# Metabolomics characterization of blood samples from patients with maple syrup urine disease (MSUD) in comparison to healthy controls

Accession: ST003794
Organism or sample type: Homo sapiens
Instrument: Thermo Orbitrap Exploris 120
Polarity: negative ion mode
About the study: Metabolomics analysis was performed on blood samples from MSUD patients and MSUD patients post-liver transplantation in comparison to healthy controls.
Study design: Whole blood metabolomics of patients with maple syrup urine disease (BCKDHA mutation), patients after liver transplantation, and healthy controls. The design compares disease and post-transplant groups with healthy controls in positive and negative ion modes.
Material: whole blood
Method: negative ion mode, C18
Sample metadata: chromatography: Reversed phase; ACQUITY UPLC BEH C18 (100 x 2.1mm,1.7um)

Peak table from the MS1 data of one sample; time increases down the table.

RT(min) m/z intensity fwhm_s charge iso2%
7.57 104.9588 1.1e6 13 - -
7.57 178.8826 1.1e6 7 - -
7.57 168.8537 4.2e5 9 - -
7.57 224.8050 3.8e5 3 - -
7.57 182.9465 3.7e5 18 - -
7.57 309.7901 3.3e5 4 - -
7.57 201.7959 3.2e5 3 - -
7.57 221.8884 3.2e5 2 - -
7.58 108.9009 3.1e6 19 - -
7.58 250.8181 1.4e6 9 - -
7.58 246.8060 3.2e5 9 - -
7.59 158.9193 4.0e5 4 - -
7.59 287.8823 4.0e5 4 - -
7.59 232.9107 3.5e5 12 - -
7.59 137.8908 3.4e5 11 - -
7.60 196.8790 7.7e5 15 - -
7.60 197.8164 4.2e5 12 - -
7.60 224.8180 3.4e5 5 - -
7.60 371.8766 3.2e5 10 - -
7.60 176.8359 1.7e6 11 - -
7.60 151.8732 9.7e5 12 - -
7.60 197.7960 5.4e5 3 - -
7.60 200.8731 4.2e5 12 - -
7.60 146.9696 3.2e5 3 - -
7.60 252.9259 2.9e5 12 - -
7.61 154.8679 2.5e6 12 - -
7.61 132.8669 2.1e6 12 - -
7.61 134.8640 1.4e6 13 - -
7.61 91.0183 8.6e5 19 - -
7.61 328.8578 3.7e5 3 - -
7.61 254.8389 3.7e5 13 - -
7.62 130.0863 1.4e6 12 - -
7.62 140.8874 5.6e5 9 - -
7.62 379.9084 5.6e5 9 - -
7.62 162.8013 5.3e5 8 - -
7.62 160.8050 5.3e5 9 - -
7.62 199.7544 5.1e5 17 - -
7.62 130.8617 4.7e5 9 - -
7.62 128.8650 4.3e5 6 - -
7.62 171.8879 4.2e5 15 - -
7.62 195.7996 4.1e5 5 - -
7.62 182.8852 3.7e5 7 - -
7.62 155.8753 3.6e5 7 - -
7.62 394.9010 3.5e5 12 - -
7.62 158.9816 3.4e5 5 - -
7.62 157.8715 3.0e5 8 - -
7.63 169.8332 9.9e5 11 - -
7.63 195.7588 9.4e5 13 - -
7.63 152.8712 7.0e5 8 - -
7.63 173.8419 6.4e5 12 - -
7.63 125.0346 3.0e5 4 - -
7.64 111.0189 1.6e6 18 - -
7.64 91.0056 7.4e5 9 - -
7.64 197.8181 7.1e5 13 - -
7.64 138.8905 6.5e5 8 - -
7.64 175.8390 6.1e5 11 - -
7.64 242.8792 3.7e5 2 - -
7.64 173.8850 3.6e5 3 - -
7.64 209.9543 3.3e5 9 - -
7.64 186.9143 5.2e5 11 - -
7.64 224.8790 3.7e5 8 - -
7.64 388.9368 3.6e5 8 - -
7.64 160.9815 3.3e5 5 - -
7.64 380.9049 3.0e5 8 - -
7.65 377.9110 6.7e5 12 - -
7.65 162.8776 5.4e5 8 - -
7.65 180.8797 3.0e5 5 - -
7.66 197.7965 6.6e5 8 - -
7.67 195.7997 5.2e5 6 - -
7.67 171.8307 4.0e5 13 - -
7.67 212.8479 3.9e5 10 - -
7.70 119.9459 1.1e6 14 - -
7.70 290.9498 8.4e5 12 - -
7.70 150.9531 3.9e5 10 - -
7.71 386.9387 8.6e5 12 - -
7.71 144.9225 4.6e5 9 - -
7.71 403.9287 4.5e5 9 - -
7.71 132.9225 3.5e5 14 - -
7.72 273.9597 1.2e6 18 - -
7.72 244.9637 5.6e5 3 - -
7.72 233.9269 4.2e5 11 - -
7.72 163.8965 1.4e6 14 - -
7.72 197.8566 9.3e5 14 - -
7.72 195.8588 7.8e5 14 - -
7.72 99.9247 4.8e5 11 - -
7.72 387.9402 4.6e5 5 - -
7.72 195.8210 4.4e5 14 - -
7.73 104.9528 6.8e5 19 - -
7.75 165.8936 5.1e5 11 - -
7.75 177.9655 3.5e5 24 - -
7.76 130.0863 1.7e6 19 - -
7.78 195.7999 5.0e5 11 - -
7.80 197.8179 4.9e5 7 - -
7.81 112.9846 2.8e6 13 - -
7.83 197.8623 4.0e5 5 - -
7.85 110.9249 3.4e6 2 - -
7.86 92.9270 3.8e6 2 - -
7.87 195.8000 4.0e5 3 - -
7.88 226.9656 7.4e5 10 - -
7.91 110.9249 3.6e6 4 - -
7.93 150.9527 3.0e5 3 - -
7.94 94.9240 3.2e6 3 - -
7.97 82.9708 2.2e6 1 - -
7.97 195.8208 3.6e5 10 - -
